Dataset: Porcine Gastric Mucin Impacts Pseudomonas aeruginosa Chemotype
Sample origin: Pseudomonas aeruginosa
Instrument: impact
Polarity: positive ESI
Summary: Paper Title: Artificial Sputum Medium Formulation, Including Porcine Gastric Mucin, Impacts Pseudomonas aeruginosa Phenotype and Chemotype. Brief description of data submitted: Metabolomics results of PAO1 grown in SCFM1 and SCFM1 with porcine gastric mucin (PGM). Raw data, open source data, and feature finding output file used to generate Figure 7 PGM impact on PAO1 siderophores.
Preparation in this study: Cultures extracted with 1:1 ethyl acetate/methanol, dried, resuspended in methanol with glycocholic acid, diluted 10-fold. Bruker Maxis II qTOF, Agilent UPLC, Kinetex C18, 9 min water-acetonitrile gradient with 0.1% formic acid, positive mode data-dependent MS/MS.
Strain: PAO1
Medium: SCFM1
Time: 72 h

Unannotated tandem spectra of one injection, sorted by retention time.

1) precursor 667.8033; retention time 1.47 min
BEGIN PEAKS
1) 114.055: 3
2) 306.855: 3
3) 380.252: 5
4) 458.182: 3
5) 489.018: 2
6) 512.441: 3
7) 541.229: 3
8) 569.747: 3
9) 579.793: 3
10) 600.238: 3
11) 617.801: 4
12) 622.031: 11
13) 631.275: 3
14) 641.010: 3
15) 645.785: 3
16) 649.006: 3
17) 658.804: 7
18) 667.803: 100
END PEAKS

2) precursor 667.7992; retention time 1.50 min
BEGIN PEAKS
1) 114.052: 2
2) 141.099: 2
3) 303.993: 2
4) 352.144: 3
5) 458.190: 6
6) 483.181: 3
7) 509.104: 3
8) 534.940: 3
9) 549.028: 2
10) 562.689: 2
11) 570.135: 2
12) 586.762: 3
13) 605.250: 3
14) 622.029: 9
15) 644.300: 4
16) 659.319: 3
17) 667.802: 100
END PEAKS

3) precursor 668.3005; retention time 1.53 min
BEGIN PEAKS
1) 301.178: 3
2) 325.827: 2
3) 336.052: 3
4) 362.095: 3
5) 413.273: 3
6) 434.161: 4
7) 471.244: 3
8) 502.748: 3
9) 513.290: 3
10) 570.770: 3
11) 577.714: 2
12) 588.132: 3
13) 602.027: 4
14) 622.033: 4
15) 628.778: 5
16) 636.292: 3
17) 641.007: 3
18) 645.806: 3
19) 647.820: 2
20) 653.301: 3
21) 660.705: 5
22) 668.304: 100
END PEAKS

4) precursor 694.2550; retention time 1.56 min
BEGIN PEAKS
1) 74.096: 9
2) 232.066: 9
3) 288.065: 5
4) 388.209: 7
5) 417.149: 6
6) 462.161: 8
7) 510.106: 7
8) 517.983: 7
9) 566.257: 7
10) 576.099: 6
11) 598.708: 6
12) 628.237: 7
13) 635.728: 8
14) 646.774: 7
15) 650.487: 6
16) 659.249: 7
17) 663.244: 8
18) 671.242: 7
19) 677.252: 9
20) 685.761: 27
21) 690.275: 6
22) 694.257: 100
END PEAKS

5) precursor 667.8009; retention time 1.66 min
BEGIN PEAKS
1) 148.061: 1
2) 208.978: 1
3) 285.076: 1
4) 300.877: 1
5) 361.173: 2
6) 376.103: 1
7) 459.509: 1
8) 476.714: 1
9) 485.037: 1
10) 514.171: 2
11) 544.237: 1
12) 555.153: 1
13) 578.660: 1
14) 595.258: 1
15) 608.763: 1
16) 622.020: 6
17) 623.030: 1
18) 645.310: 1
19) 646.739: 1
20) 650.288: 3
21) 659.304: 2
22) 667.803: 100
END PEAKS

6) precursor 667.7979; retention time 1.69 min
BEGIN PEAKS
1) 107.967: 1
2) 175.107: 1
3) 214.016: 1
4) 238.960: 1
5) 296.064: 1
6) 311.162: 1
7) 353.143: 1
8) 366.159: 1
9) 423.676: 1
10) 458.196: 2
11) 466.849: 1
12) 546.004: 1
13) 553.167: 1
14) 622.019: 2
15) 637.285: 1
16) 641.999: 1
17) 645.810: 1
18) 654.305: 2
19) 658.793: 3
20) 659.786: 2
21) 665.865: 1
22) 667.802: 100
END PEAKS

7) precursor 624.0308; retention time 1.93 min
BEGIN PEAKS
1) 477.987: 4
2) 540.005: 11
3) 558.016: 4
4) 622.029: 100
END PEAKS

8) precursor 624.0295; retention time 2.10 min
BEGIN PEAKS
1) 477.989: 4
2) 540.005: 10
3) 558.014: 3
4) 622.029: 100
END PEAKS

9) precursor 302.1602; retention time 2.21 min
BEGIN PEAKS
1) 70.064: 57
2) 84.043: 34
3) 89.056: 7
4) 98.059: 23
5) 120.082: 10
6) 130.050: 49
7) 136.075: 63
8) 147.076: 8
9) 159.075: 13
10) 169.132: 32
11) 176.115: 10
12) 180.126: 7
13) 185.115: 10
14) 188.071: 11
15) 197.127: 100
16) 198.131: 12
17) 201.046: 7
18) 227.103: 41
19) 233.126: 44
20) 236.140: 9
21) 244.129: 44
22) 261.121: 22
END PEAKS

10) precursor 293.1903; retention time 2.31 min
BEGIN PEAKS
1) 81.068: 9
2) 84.079: 7
3) 95.083: 4
4) 102.090: 48
5) 123.116: 36
6) 145.049: 28
7) 162.077: 6
8) 184.169: 3
9) 193.139: 56
10) 202.106: 100
11) 206.144: 3
12) 228.124: 5
13) 293.188: 5
END PEAKS

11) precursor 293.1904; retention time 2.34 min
BEGIN PEAKS
1) 81.069: 10
2) 95.087: 5
3) 102.091: 66
4) 123.115: 28
5) 129.107: 4
6) 136.077: 4
7) 145.049: 29
8) 193.137: 48
9) 202.107: 100
10) 203.111: 11
11) 206.144: 4
12) 228.119: 6
13) 232.061: 3
14) 257.248: 3
15) 293.195: 4
END PEAKS

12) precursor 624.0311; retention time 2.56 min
BEGIN PEAKS
1) 477.990: 4
2) 540.005: 11
3) 622.029: 100
END PEAKS
